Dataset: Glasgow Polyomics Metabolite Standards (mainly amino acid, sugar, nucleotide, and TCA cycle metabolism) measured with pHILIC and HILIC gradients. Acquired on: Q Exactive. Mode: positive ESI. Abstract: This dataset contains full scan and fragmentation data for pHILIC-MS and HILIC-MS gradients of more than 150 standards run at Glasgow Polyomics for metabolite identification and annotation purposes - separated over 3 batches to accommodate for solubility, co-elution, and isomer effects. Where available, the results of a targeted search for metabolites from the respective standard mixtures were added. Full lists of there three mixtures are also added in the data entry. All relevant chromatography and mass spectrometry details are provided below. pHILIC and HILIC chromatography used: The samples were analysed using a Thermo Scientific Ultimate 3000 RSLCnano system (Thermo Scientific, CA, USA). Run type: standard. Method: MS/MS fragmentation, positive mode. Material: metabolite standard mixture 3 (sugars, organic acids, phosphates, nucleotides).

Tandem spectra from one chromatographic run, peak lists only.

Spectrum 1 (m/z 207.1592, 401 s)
{"Mz": [53.0026,53.0389,55.0546,57.0702,67.0543,73.0648,83.0856,89.0597,91.0542,93.0700,94.0732,95.0855,101.0420,101.0963,102.0454,103.0378,107.0705,133.0861],
 "rel": [6,4,32,64,6,9,8,100,9,8,4,5,14,14,6,7,9,7]}

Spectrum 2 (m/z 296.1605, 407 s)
{"Mz": [53.0390,55.0182,56.0499,80.0495,82.0652,83.0492,91.0544,95.0493,96.0445,98.0601,99.0441,99.0554,100.0394,108.0445,121.0650,125.0711,126.0550,172.0969],
 "rel": [36,14,10,59,81,15,13,13,13,9,8,13,20,92,13,100,11,11]}

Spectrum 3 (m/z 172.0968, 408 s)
{"Mz": [53.0390,55.0182,55.0546,56.0499,57.0338,83.0128,83.0491,85.0284,85.0648,98.0600,99.0441,100.0393,101.0234,126.0549,127.0390,144.0655,155.0703,172.0969],
 "rel": [5,9,12,8,100,22,55,19,51,5,22,19,5,9,5,7,12,5]}

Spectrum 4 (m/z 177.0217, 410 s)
{"Mz": [53.0026,58.9953,61.0109,71.0128,74.9900,75.0263,85.0107,87.0263,89.0056,99.0077,101.0420,102.9848,103.0212,117.0006,117.0182,120.9954,131.0162,159.0111],
 "rel": [3,9,47,16,7,3,6,3,100,39,7,11,9,4,2,4,17,40]}

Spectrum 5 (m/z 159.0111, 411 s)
{"Mz": [53.0026,53.0389,58.9953,61.0109,71.0128,72.0444,75.0263,85.0106,87.0263,89.0055,99.0077,103.0212,117.0005,117.0183,131.0162,159.0111],
 "rel": [5,1,7,31,27,1,4,4,3,100,51,11,4,3,18,13]}

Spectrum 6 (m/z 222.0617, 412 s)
{"Mz": [53.0390,67.0544,79.0543,81.0700,85.0107,87.0263,91.0543,93.0700,95.0856,97.0108,101.0420,104.9828,121.0649,125.0420,159.0299,177.0404,187.0248,205.0355],
 "rel": [18,29,47,30,13,13,38,38,16,14,100,37,29,17,16,41,18,21]}

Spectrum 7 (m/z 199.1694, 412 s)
{"Mz": [53.0026,55.0546,57.0702,67.0544,69.0700,71.0493,83.0856,111.1169],
 "rel": [10,19,3,1,100,3,3,35]}

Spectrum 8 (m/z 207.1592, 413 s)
{"Mz": [53.0026,53.0389,55.0546,57.0702,59.0494,67.0544,73.0649,79.0543,81.0699,83.0856,89.0597,101.0420,101.0962,102.0455,107.0704,130.0864,133.0859,151.0967],
 "rel": [7,2,32,59,2,2,5,2,2,8,100,2,14,2,8,5,10,2]}

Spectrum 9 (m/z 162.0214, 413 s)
{"Mz": [55.0182,58.9953,68.0496,73.0285,73.9652,74.0059,74.0237,74.9900,88.0394,92.0165,102.9849,105.0337,116.0166,120.0117,120.0655,120.9956,138.0254,162.0220],
 "rel": [12,7,100,6,5,32,53,42,4,20,5,8,70,9,5,32,5,38]}

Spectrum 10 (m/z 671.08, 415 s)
{"Mz": [89.0598,92.1118,108.0417,152.0319,184.0039,186.0193,217.9917,244.8868,251.7141,259.0176,305.0234,341.8399,347.0342,383.1988,388.3495,480.0769,507.5648,658.5118],
 "rel": [23,2,2,35,20,17,70,2,2,10,14,2,100,2,2,3,2,3]}

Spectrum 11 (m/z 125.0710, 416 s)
{"Mz": [53.0026,53.0390,56.0498,67.0418,80.0495,82.0651,96.0444,96.0682,108.0444,123.0553,125.0710],
 "rel": [2,11,5,2,43,12,4,1,100,10,11]}

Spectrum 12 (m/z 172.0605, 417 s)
{"Mz": [53.0026,56.0498,57.0338,83.0127,83.0492,84.0444,85.0284,85.0478,85.0648,100.0392,102.0550,130.0500],
 "rel": [1,13,3,2,1,100,1,2,1,2,9,36]}
